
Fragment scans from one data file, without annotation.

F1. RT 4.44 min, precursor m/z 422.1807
MAJOR, > 25 %: m/z 357.134, 339.123, 215.833
MODERATE, 5–25 %: m/z 329.105, 215.860, 161.870, 143.879

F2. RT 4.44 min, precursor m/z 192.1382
MAJOR, > 25 %: m/z 192.138, 150.951, 123.964, 122.096, 105.070
MODERATE, 5–25 %: m/z 168.962, 146.981, 128.019, 106.967, 61.011

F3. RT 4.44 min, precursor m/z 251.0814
MAJOR, > 25 %: m/z 251.081, 208.063
MODERATE, 5–25 %: m/z 236.059

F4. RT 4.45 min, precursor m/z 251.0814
MAJOR, > 25 %: m/z 251.081
MINOR, ≤ 5 %: m/z 236.055, 218.180, 208.064, 139.114

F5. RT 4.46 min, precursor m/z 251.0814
MAJOR, > 25 %: m/z 251.081, 208.063
MODERATE, 5–25 %: m/z 236.058
MINOR, ≤ 5 %: m/z 215.856

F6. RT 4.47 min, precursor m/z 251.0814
MAJOR, > 25 %: m/z 251.081
MINOR, ≤ 5 %: m/z 236.059, 218.180, 208.063

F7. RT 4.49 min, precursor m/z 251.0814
MAJOR, > 25 %: m/z 251.081, 208.063
MODERATE, 5–25 %: m/z 236.059

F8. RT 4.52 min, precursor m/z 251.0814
MAJOR, > 25 %: m/z 208.063, 180.068
MODERATE, 5–25 %: m/z 251.082, 198.079
MINOR, ≤ 5 %: m/z 236.058

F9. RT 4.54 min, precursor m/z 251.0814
MAJOR, > 25 %: m/z 251.081, 208.063
MODERATE, 5–25 %: m/z 236.058
MINOR, ≤ 5 %: m/z 208.085

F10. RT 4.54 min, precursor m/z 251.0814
MAJOR, > 25 %: m/z 251.081
MINOR, ≤ 5 %: m/z 236.058, 218.184, 218.163, 208.063, 113.043

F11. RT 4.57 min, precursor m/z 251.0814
MAJOR, > 25 %: m/z 251.081
MINOR, ≤ 5 %: m/z 236.057, 218.171, 208.062, 181.865, 139.995, 110.051, 100.084

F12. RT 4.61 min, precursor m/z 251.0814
MAJOR, > 25 %: m/z 251.081, 208.063
MODERATE, 5–25 %: m/z 236.058

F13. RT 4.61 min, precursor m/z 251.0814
MAJOR, > 25 %: m/z 208.063, 180.068
MODERATE, 5–25 %: m/z 251.082, 198.079

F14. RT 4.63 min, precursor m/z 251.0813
MAJOR, > 25 %: m/z 208.063, 180.068
MODERATE, 5–25 %: m/z 251.082, 198.079
MINOR, ≤ 5 %: m/z 236.057

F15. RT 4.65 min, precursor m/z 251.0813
MAJOR, > 25 %: m/z 251.081, 208.063
MINOR, ≤ 5 %: m/z 236.057, 221.152

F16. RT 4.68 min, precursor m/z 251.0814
MAJOR, > 25 %: m/z 251.081, 208.063
MODERATE, 5–25 %: m/z 236.058
MINOR, ≤ 5 %: m/z 221.160

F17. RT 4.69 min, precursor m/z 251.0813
MAJOR, > 25 %: m/z 251.081
MINOR, ≤ 5 %: m/z 236.058, 218.178, 208.063

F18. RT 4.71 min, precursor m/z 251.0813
MAJOR, > 25 %: m/z 251.081
MINOR, ≤ 5 %: m/z 218.182, 218.161, 208.063, 94.128

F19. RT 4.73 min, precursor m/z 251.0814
MAJOR, > 25 %: m/z 208.063, 180.068
MODERATE, 5–25 %: m/z 251.081, 198.079

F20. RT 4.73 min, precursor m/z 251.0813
MAJOR, > 25 %: m/z 251.081
MINOR, ≤ 5 %: m/z 218.172, 208.063, 204.929

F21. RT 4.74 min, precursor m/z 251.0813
MAJOR, > 25 %: m/z 251.081, 208.063
MINOR, ≤ 5 %: m/z 236.058

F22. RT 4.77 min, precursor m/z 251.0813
MAJOR, > 25 %: m/z 251.081, 208.063
MINOR, ≤ 5 %: m/z 236.059, 222.080

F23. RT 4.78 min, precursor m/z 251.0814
MAJOR, > 25 %: m/z 208.063, 180.068
MODERATE, 5–25 %: m/z 251.081, 198.078

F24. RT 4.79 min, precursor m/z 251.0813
MAJOR, > 25 %: m/z 251.081
MINOR, ≤ 5 %: m/z 218.173, 208.064, 119.130

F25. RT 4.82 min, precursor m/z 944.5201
MAJOR, > 25 %: m/z 85.028, 83.049, 71.049
MODERATE, 5–25 %: m/z 159.116, 145.101, 119.085, 107.085, 97.028, 93.070, 69.034

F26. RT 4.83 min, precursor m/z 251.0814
MAJOR, > 25 %: m/z 208.063, 180.068
MODERATE, 5–25 %: m/z 251.082, 198.079

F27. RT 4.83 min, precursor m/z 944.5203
MAJOR, > 25 %: m/z 85.028, 83.049, 71.049
MODERATE, 5–25 %: m/z 381.314, 135.117, 129.055, 119.086, 115.039, 97.028, 69.034

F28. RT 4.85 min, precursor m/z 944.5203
MAJOR, > 25 %: m/z 85.028, 71.049
MODERATE, 5–25 %: m/z 221.157, 201.163, 187.148, 135.117, 129.054, 97.029, 83.049, 69.034

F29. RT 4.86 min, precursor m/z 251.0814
MAJOR, > 25 %: m/z 208.063, 180.068
MODERATE, 5–25 %: m/z 251.081, 198.079
MINOR, ≤ 5 %: m/z 236.057

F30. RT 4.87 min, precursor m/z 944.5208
MAJOR, > 25 %: m/z 478.734, 405.315, 304.259, 129.055, 85.028
MODERATE, 5–25 %: m/z 346.261, 304.223, 264.872, 71.049

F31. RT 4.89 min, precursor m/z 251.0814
MAJOR, > 25 %: m/z 251.081, 208.063
MINOR, ≤ 5 %: m/z 236.057, 200.629, 142.798, 142.730, 133.438, 94.275

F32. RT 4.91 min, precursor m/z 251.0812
MAJOR, > 25 %: m/z 251.081
MINOR, ≤ 5 %: m/z 218.162, 208.063, 60.021

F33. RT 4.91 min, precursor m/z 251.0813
MAJOR, > 25 %: m/z 251.081, 208.063
MINOR, ≤ 5 %: m/z 236.057, 221.145, 150.104

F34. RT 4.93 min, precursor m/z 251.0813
MAJOR, > 25 %: m/z 251.081
MINOR, ≤ 5 %: m/z 236.058, 218.180, 218.161, 208.063

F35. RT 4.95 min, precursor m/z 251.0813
MAJOR, > 25 %: m/z 251.081
MINOR, ≤ 5 %: m/z 236.057, 218.175, 208.063, 204.928, 186.139, 140.071, 62.937

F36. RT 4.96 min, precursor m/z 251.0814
MAJOR, > 25 %: m/z 251.081
MODERATE, 5–25 %: m/z 208.063
MINOR, ≤ 5 %: m/z 218.182, 218.161, 123.937, 89.874

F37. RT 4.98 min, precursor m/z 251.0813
MAJOR, > 25 %: m/z 208.063, 180.068
MODERATE, 5–25 %: m/z 251.081, 198.079
MINOR, ≤ 5 %: m/z 208.085

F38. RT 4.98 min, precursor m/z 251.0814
MAJOR, > 25 %: m/z 251.081
MINOR, ≤ 5 %: m/z 218.166, 208.064, 184.932, 140.831, 127.089, 106.056, 82.881, 57.075

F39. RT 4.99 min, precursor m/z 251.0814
MAJOR, > 25 %: m/z 251.081
MODERATE, 5–25 %: m/z 208.063
MINOR, ≤ 5 %: m/z 218.176, 178.031

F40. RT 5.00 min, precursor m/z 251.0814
MAJOR, > 25 %: m/z 208.063, 180.068
MODERATE, 5–25 %: m/z 251.081, 198.079

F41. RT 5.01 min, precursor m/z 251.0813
MAJOR, > 25 %: m/z 251.081, 208.063
MINOR, ≤ 5 %: m/z 236.059, 104.707, 98.673, 92.609, 92.475, 91.445, 81.666, 71.363

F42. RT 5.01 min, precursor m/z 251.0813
MAJOR, > 25 %: m/z 251.081
MODERATE, 5–25 %: m/z 208.063
MINOR, ≤ 5 %: m/z 218.171, 204.928

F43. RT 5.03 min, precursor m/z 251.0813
MAJOR, > 25 %: m/z 208.063, 180.068
MODERATE, 5–25 %: m/z 198.079
MINOR, ≤ 5 %: m/z 251.082, 221.153, 82.997

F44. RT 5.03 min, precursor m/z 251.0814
MAJOR, > 25 %: m/z 251.081
MINOR, ≤ 5 %: m/z 218.164, 216.049, 208.062, 107.142, 88.105, 65.987, 63.894

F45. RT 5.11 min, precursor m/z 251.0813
MAJOR, > 25 %: m/z 251.081, 208.063
MINOR, ≤ 5 %: m/z 236.059, 108.117, 76.070

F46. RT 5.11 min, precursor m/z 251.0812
MAJOR, > 25 %: m/z 251.081
MINOR, ≤ 5 %: m/z 218.173, 208.063, 155.917, 120.162, 51.017

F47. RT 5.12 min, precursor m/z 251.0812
MAJOR, > 25 %: m/z 208.063, 180.068
MODERATE, 5–25 %: m/z 251.081, 198.079

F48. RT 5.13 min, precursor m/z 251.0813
MAJOR, > 25 %: m/z 251.081, 208.063
MINOR, ≤ 5 %: m/z 182.091, 93.890, 73.006, 62.074, 50.967

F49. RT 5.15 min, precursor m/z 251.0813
MAJOR, > 25 %: m/z 251.081
MINOR, ≤ 5 %: m/z 236.056, 218.176, 208.064

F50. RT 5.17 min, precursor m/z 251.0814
MAJOR, > 25 %: m/z 251.081
MINOR, ≤ 5 %: m/z 218.172, 208.063, 78.079

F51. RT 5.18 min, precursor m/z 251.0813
MAJOR, > 25 %: m/z 251.081, 208.063
MINOR, ≤ 5 %: m/z 236.057, 221.157, 107.869

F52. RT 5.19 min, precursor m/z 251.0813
MAJOR, > 25 %: m/z 251.081
MODERATE, 5–25 %: m/z 208.063
MINOR, ≤ 5 %: m/z 218.171

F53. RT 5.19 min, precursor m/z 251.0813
MAJOR, > 25 %: m/z 208.063, 180.068
MODERATE, 5–25 %: m/z 251.082, 198.079

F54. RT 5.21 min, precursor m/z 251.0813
MAJOR, > 25 %: m/z 251.081
MODERATE, 5–25 %: m/z 218.169
MINOR, ≤ 5 %: m/z 208.062, 200.810, 200.790

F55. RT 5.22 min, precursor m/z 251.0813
MAJOR, > 25 %: m/z 208.063, 180.068
MODERATE, 5–25 %: m/z 251.080, 198.079

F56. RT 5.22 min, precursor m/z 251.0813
MAJOR, > 25 %: m/z 251.081
MINOR, ≤ 5 %: m/z 224.079, 218.175, 208.063, 204.928, 88.120

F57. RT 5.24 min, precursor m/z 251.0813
MAJOR, > 25 %: m/z 251.081
MODERATE, 5–25 %: m/z 208.063
MINOR, ≤ 5 %: m/z 218.167, 210.122, 82.893

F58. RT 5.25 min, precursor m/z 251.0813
MAJOR, > 25 %: m/z 251.081, 208.063
MINOR, ≤ 5 %: m/z 236.057

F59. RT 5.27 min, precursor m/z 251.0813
MAJOR, > 25 %: m/z 251.081
MINOR, ≤ 5 %: m/z 218.176, 208.063

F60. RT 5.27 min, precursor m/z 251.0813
MAJOR, > 25 %: m/z 251.081, 208.063
MINOR, ≤ 5 %: m/z 236.057, 195.068, 118.089

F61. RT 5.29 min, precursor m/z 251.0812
MAJOR, > 25 %: m/z 208.063, 180.068
MODERATE, 5–25 %: m/z 251.081, 198.079

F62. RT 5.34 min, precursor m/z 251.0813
MAJOR, > 25 %: m/z 208.063, 180.068
MODERATE, 5–25 %: m/z 251.082, 198.078
MINOR, ≤ 5 %: m/z 221.149, 195.091, 179.061

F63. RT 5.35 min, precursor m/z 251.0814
MAJOR, > 25 %: m/z 251.081, 208.063
MINOR, ≤ 5 %: m/z 236.059, 223.087, 221.155

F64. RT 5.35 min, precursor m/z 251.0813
MAJOR, > 25 %: m/z 251.081
MODERATE, 5–25 %: m/z 208.063
MINOR, ≤ 5 %: m/z 246.126, 218.162, 189.232, 74.877, 65.916

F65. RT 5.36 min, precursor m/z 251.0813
MAJOR, > 25 %: m/z 208.063, 180.068
MODERATE, 5–25 %: m/z 251.081, 198.079

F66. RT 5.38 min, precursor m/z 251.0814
MAJOR, > 25 %: m/z 251.081
MODERATE, 5–25 %: m/z 208.063
MINOR, ≤ 5 %: m/z 218.175, 218.154, 133.029

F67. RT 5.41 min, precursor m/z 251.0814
MAJOR, > 25 %: m/z 208.063, 180.068
MODERATE, 5–25 %: m/z 251.081, 198.079
MINOR, ≤ 5 %: m/z 221.144

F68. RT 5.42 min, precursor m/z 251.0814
MAJOR, > 25 %: m/z 251.081, 208.063
MINOR, ≤ 5 %: m/z 236.057, 197.801, 160.879, 65.940

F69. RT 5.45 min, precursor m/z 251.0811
MAJOR, > 25 %: m/z 251.081
MODERATE, 5–25 %: m/z 208.063
MINOR, ≤ 5 %: m/z 218.186, 218.162, 110.875, 107.003, 91.010

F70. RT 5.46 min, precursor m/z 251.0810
MAJOR, > 25 %: m/z 251.081, 208.063
MINOR, ≤ 5 %: m/z 236.057, 129.887

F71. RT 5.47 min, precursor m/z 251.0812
MAJOR, > 25 %: m/z 251.081
MINOR, ≤ 5 %: m/z 218.171, 98.920, 56.077, 54.904

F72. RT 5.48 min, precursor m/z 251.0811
MAJOR, > 25 %: m/z 251.081
MODERATE, 5–25 %: m/z 215.358
MINOR, ≤ 5 %: m/z 208.063, 197.492, 93.468, 82.708, 78.190, 58.051, 57.393, 53.150

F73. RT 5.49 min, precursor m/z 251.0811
MAJOR, > 25 %: m/z 251.081, 208.063
MINOR, ≤ 5 %: m/z 221.154, 142.932

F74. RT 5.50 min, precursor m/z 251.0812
MAJOR, > 25 %: m/z 251.081
MODERATE, 5–25 %: m/z 208.063
MINOR, ≤ 5 %: m/z 221.146, 205.149, 196.819

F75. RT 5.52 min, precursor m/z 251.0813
MAJOR, > 25 %: m/z 251.081, 208.063
MINOR, ≤ 5 %: m/z 236.058, 221.154, 89.872

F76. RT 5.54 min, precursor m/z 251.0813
MAJOR, > 25 %: m/z 251.081
MINOR, ≤ 5 %: m/z 236.058, 221.162, 208.063

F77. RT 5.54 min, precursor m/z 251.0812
MAJOR, > 25 %: m/z 251.081, 208.063
MINOR, ≤ 5 %: m/z 236.058, 228.765, 221.166, 147.974, 123.117, 68.928

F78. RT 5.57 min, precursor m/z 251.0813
MAJOR, > 25 %: m/z 251.081, 208.063
MODERATE, 5–25 %: m/z 98.984
MINOR, ≤ 5 %: m/z 236.058, 221.166, 183.069, 83.012

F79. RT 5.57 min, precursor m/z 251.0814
MAJOR, > 25 %: m/z 208.063, 180.068
MODERATE, 5–25 %: m/z 251.082, 198.079, 98.984
MINOR, ≤ 5 %: m/z 195.091

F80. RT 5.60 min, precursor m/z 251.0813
MAJOR, > 25 %: m/z 251.081, 208.063
MODERATE, 5–25 %: m/z 198.079, 180.068, 98.984
MINOR, ≤ 5 %: m/z 165.070

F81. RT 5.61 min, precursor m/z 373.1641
MAJOR, > 25 %: m/z 328.125, 219.103, 204.079, 161.060, 159.182, 135.044, 131.049, 130.065
MODERATE, 5–25 %: m/z 311.821

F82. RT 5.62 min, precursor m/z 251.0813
MAJOR, > 25 %: m/z 251.082
MODERATE, 5–25 %: m/z 208.064, 98.984
MINOR, ≤ 5 %: m/z 236.057, 221.170, 204.928, 199.052, 186.927, 172.082, 163.008

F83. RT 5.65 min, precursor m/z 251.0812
MAJOR, > 25 %: m/z 251.082
MINOR, ≤ 5 %: m/z 218.186, 193.984, 98.984

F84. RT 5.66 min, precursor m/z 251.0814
MAJOR, > 25 %: m/z 251.081, 208.063
MODERATE, 5–25 %: m/z 236.059
MINOR, ≤ 5 %: m/z 92.634, 90.221, 71.823, 65.839, 62.815, 57.444

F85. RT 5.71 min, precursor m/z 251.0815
MAJOR, > 25 %: m/z 251.081, 208.063
MINOR, ≤ 5 %: m/z 236.059, 127.939, 108.106, 107.918, 90.989

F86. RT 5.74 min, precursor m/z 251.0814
MAJOR, > 25 %: m/z 251.081
MODERATE, 5–25 %: m/z 208.063
MINOR, ≤ 5 %: m/z 236.058, 173.092, 129.824, 58.910

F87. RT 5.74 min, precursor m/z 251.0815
MAJOR, > 25 %: m/z 251.081
MINOR, ≤ 5 %: m/z 218.185, 218.164, 208.064, 172.155

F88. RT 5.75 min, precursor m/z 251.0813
MAJOR, > 25 %: m/z 208.063, 180.068
MODERATE, 5–25 %: m/z 251.082, 198.078
MINOR, ≤ 5 %: m/z 221.164, 208.041

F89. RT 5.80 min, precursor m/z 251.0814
MAJOR, > 25 %: m/z 251.081
MINOR, ≤ 5 %: m/z 229.133, 226.237, 218.173, 208.063

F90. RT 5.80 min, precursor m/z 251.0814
MAJOR, > 25 %: m/z 208.063
MODERATE, 5–25 %: m/z 251.081, 198.079, 180.068
MINOR, ≤ 5 %: m/z 221.164, 91.054

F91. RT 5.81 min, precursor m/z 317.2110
MAJOR, > 25 %: m/z 271.205, 253.195, 175.112, 119.085, 109.101
MODERATE, 5–25 %: m/z 225.164, 189.128, 147.117, 97.101, 95.086

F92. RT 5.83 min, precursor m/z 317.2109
MAJOR, > 25 %: m/z 271.205, 253.195, 175.111
MODERATE, 5–25 %: m/z 243.175, 241.195, 218.183, 147.117, 119.086, 109.101, 105.070

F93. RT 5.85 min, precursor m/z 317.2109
MAJOR, > 25 %: m/z 271.208, 253.194, 221.161, 197.131, 147.081, 121.102, 119.085, 109.102, 105.070, 95.086

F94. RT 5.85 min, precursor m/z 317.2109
MAJOR, > 25 %: m/z 271.205, 253.195, 216.998
MODERATE, 5–25 %: m/z 243.175, 60.963

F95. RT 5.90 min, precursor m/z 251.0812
MAJOR, > 25 %: m/z 251.082
MINOR, ≤ 5 %: m/z 221.147, 128.129

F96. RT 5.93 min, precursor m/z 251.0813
MAJOR, > 25 %: m/z 251.081
MINOR, ≤ 5 %: m/z 221.151, 59.272, 51.383

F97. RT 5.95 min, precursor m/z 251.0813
MAJOR, > 25 %: m/z 208.063, 180.068
MODERATE, 5–25 %: m/z 251.081, 221.160, 206.085, 198.078
MINOR, ≤ 5 %: m/z 200.119

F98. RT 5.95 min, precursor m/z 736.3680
MAJOR, > 25 %: m/z 241.121, 203.106, 178.098, 175.075, 163.075, 151.075, 151.039, 145.065, 137.060, 107.049

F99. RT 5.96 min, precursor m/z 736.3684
MAJOR, > 25 %: m/z 175.076, 151.039, 137.060, 107.049, 103.054, 91.054
MODERATE, 5–25 %: m/z 188.083, 163.076, 145.065, 117.070

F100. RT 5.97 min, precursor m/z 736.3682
MAJOR, > 25 %: m/z 259.133, 241.122, 221.117, 203.107, 178.099, 177.091, 175.075, 163.075, 151.075, 137.060

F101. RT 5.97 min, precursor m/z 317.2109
MAJOR, > 25 %: m/z 271.205, 253.195
MODERATE, 5–25 %: m/z 299.200, 243.211, 215.143, 175.112, 137.096, 109.101, 95.085
MINOR, ≤ 5 %: m/z 133.101

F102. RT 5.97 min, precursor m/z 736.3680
MAJOR, > 25 %: m/z 203.106, 178.099, 175.075, 163.075, 162.068, 151.075, 151.039, 145.065, 137.060, 107.049

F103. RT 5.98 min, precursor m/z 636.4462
MAJOR, > 25 %: m/z 135.117, 133.101, 121.101, 119.086, 109.101, 107.086, 105.070, 95.086, 93.070, 81.070

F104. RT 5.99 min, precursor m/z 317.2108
MAJOR, > 25 %: m/z 299.200, 271.206, 253.195
MODERATE, 5–25 %: m/z 215.143, 175.112, 109.101
MINOR, ≤ 5 %: m/z 317.210, 243.211, 137.097, 95.086

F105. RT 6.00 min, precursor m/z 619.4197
MAJOR, > 25 %: m/z 159.116, 147.116, 135.117, 133.100, 121.101, 119.086, 109.101, 107.085, 95.085, 81.070

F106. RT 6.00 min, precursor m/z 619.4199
MAJOR, > 25 %: m/z 133.101, 121.101, 119.086, 109.101, 107.085, 105.070, 95.086, 93.070, 81.070, 67.054

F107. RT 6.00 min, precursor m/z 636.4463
MAJOR, > 25 %: m/z 439.356, 421.349, 217.195, 203.179, 161.133, 135.116, 119.085, 109.101, 109.028, 95.086

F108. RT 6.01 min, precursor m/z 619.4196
MAJOR, > 25 %: m/z 203.180, 201.163, 161.133, 147.117, 135.117, 121.101, 119.086, 109.101, 109.029, 95.085

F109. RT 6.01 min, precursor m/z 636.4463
MAJOR, > 25 %: m/z 304.268, 304.234, 133.101, 121.101, 119.086, 107.085, 105.070, 95.086, 93.070
MODERATE, 5–25 %: m/z 97.065

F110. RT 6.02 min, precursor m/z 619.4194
MAJOR, > 25 %: m/z 161.133, 147.117, 135.117, 133.102, 127.112, 121.101, 119.086, 109.101, 107.086, 95.086

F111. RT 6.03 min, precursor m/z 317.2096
MAJOR, > 25 %: m/z 304.259, 103.895, 93.069, 50.081

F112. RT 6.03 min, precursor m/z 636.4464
MAJOR, > 25 %: m/z 605.944, 432.087, 304.243, 109.028

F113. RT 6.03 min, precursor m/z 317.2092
MAJOR, > 25 %: m/z 271.204, 225.348, 150.260, 148.407, 68.854, 64.218, 55.240

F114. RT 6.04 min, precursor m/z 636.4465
MAJOR, > 25 %: m/z 383.606, 190.275, 185.411, 119.085, 95.085
MODERATE, 5–25 %: m/z 348.533, 172.279, 154.304, 80.507

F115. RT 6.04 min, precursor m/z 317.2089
MAJOR, > 25 %: m/z 271.206, 216.995
MODERATE, 5–25 %: m/z 317.211, 310.958, 109.100

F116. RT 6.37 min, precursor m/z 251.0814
MAJOR, > 25 %: m/z 251.081, 208.063
MINOR, ≤ 5 %: m/z 221.150, 204.928, 186.823

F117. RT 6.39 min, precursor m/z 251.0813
MAJOR, > 25 %: m/z 251.081
MODERATE, 5–25 %: m/z 218.168
MINOR, ≤ 5 %: m/z 115.108

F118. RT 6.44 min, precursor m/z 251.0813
MAJOR, > 25 %: m/z 251.081
MINOR, ≤ 5 %: m/z 218.173, 208.062, 202.092, 137.127
